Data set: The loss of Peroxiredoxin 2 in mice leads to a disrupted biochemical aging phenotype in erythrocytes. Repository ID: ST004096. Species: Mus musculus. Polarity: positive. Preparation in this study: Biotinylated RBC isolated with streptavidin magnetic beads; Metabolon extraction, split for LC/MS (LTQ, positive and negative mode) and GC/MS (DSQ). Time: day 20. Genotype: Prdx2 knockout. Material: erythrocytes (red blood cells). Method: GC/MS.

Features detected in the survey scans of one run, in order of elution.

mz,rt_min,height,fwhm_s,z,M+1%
69.3,3.81,6.0e4,1,-,-
116.0,3.82,1.1e5,1,-,-
282.1,3.83,1.3e5,2,-,-
190.6,3.83,9.0e4,3,-,-
116.7,3.84,8.1e4,2,-,-
66.1,3.84,6.7e4,1,-,-
117.2,3.84,7.4e4,3,-,-
71.3,3.85,1.1e5,7,-,-
142.3,3.85,1.2e5,1,-,-
132.7,3.85,9.5e4,1,-,-
156.2,3.85,8.0e4,1,1,19
99.5,3.86,8.7e4,2,-,-
120.3,3.86,8.2e4,2,-,-
79.0,3.86,6.1e4,2,-,-
125.8,3.87,2.0e5,1,-,-
71.3,3.87,1.8e5,3,-,-
206.3,3.87,1.7e5,4,-,-
169.1,3.87,1.4e5,1,-,-
146.3,3.87,7.5e4,2,-,-
198.2,3.87,6.4e4,1,-,-
183.2,3.87,2.6e5,1,1,9
85.2,3.87,1.6e5,2,-,-
78.0,3.87,1.2e5,1,-,-
131.1,3.87,1.0e5,2,-,-
126.3,3.87,8.6e4,1,-,-
113.6,3.87,7.8e4,2,-,-
70.1,3.88,1.5e5,2,-,-
182.8,3.88,1.2e5,1,-,-
99.1,3.88,7.2e4,2,-,-
68.5,3.88,1.5e5,2,-,-
149.1,3.88,9.9e4,2,-,-
83.9,3.88,8.8e4,2,-,-
249.1,3.88,7.7e4,3,-,-
50.7,3.88,6.6e4,3,-,-
221.3,3.88,5.7e4,1,-,-
54.1,3.89,6.9e4,2,-,-
283.1,3.89,8.4e4,2,-,-
282.2,3.89,9.4e4,4,-,-
71.1,3.89,9.1e4,3,-,-
119.0,3.90,6.2e4,2,-,-
106.1,3.90,5.7e4,1,-,-
104.3,3.90,1.1e5,1,-,-
51.2,3.90,7.6e4,1,-,-
250.1,3.90,6.0e4,1,-,-
84.0,3.91,6.9e4,1,-,-
149.1,3.91,8.2e4,1,-,-
221.1,3.91,6.1e4,3,-,-
190.0,3.91,5.7e4,4,-,-
169.6,3.92,6.2e4,2,-,-
146.6,3.92,2.0e5,1,-,-
116.3,3.94,6.6e4,2,-,-
128.4,3.95,6.6e4,1,-,-
143.2,3.95,6.4e4,3,-,-
189.2,3.95,7.8e4,3,-,-
172.1,3.95,6.8e4,1,-,-
209.1,3.98,9.8e4,2,-,-
206.5,3.99,1.3e5,1,-,-
169.9,3.99,7.4e4,3,-,-
205.5,3.99,6.8e4,1,-,-
283.2,4.04,6.1e4,2,-,-
248.1,4.05,2.3e5,1,1,25
84.0,4.05,8.8e4,2,-,-
68.3,4.05,5.9e4,1,-,-
192.9,4.07,9.9e4,4,-,-
177.1,4.07,6.7e4,4,-,-
123.1,4.07,6.7e4,1,-,-
157.4,4.07,6.1e4,2,-,-
155.1,4.07,5.8e4,1,-,-
224.1,4.07,2.6e5,1,-,-
172.9,4.07,2.3e5,2,-,-
132.0,4.07,2.2e5,2,-,-
316.1,4.07,2.2e5,1,1,19
86.1,4.07,1.7e5,2,-,-
134.1,4.07,1.5e5,1,-,-
116.0,4.07,1.2e5,1,-,-
103.0,4.07,1.2e5,1,-,-
99.1,4.07,1.2e5,2,-,-
119.2,4.07,1.2e5,2,-,-
205.2,4.07,1.1e5,2,-,-
87.1,4.07,1.1e5,1,-,-
189.2,4.07,1.1e5,3,-,-
57.0,4.07,1.0e5,2,-,-
159.2,4.07,1.0e5,1,-,-
193.2,4.07,9.7e4,4,-,-
169.1,4.07,9.4e4,1,-,-
122.1,4.07,9.0e4,1,-,-
63.0,4.07,8.0e4,1,-,-
225.1,4.07,7.9e4,1,-,-
194.1,4.07,7.9e4,1,-,-
250.3,4.07,7.1e4,2,-,-
172.1,4.07,6.9e4,3,-,-
129.2,4.07,6.8e4,2,-,-
98.3,4.07,6.7e4,2,-,-
113.1,4.07,6.3e4,2,-,-
282.4,4.07,5.9e4,2,-,-
331.2,4.07,5.8e4,1,-,-
70.9,4.08,2.1e5,2,-,-
265.2,4.08,1.9e5,1,-,-
70.0,4.08,1.5e5,2,-,-
137.1,4.08,1.4e5,1,-,-
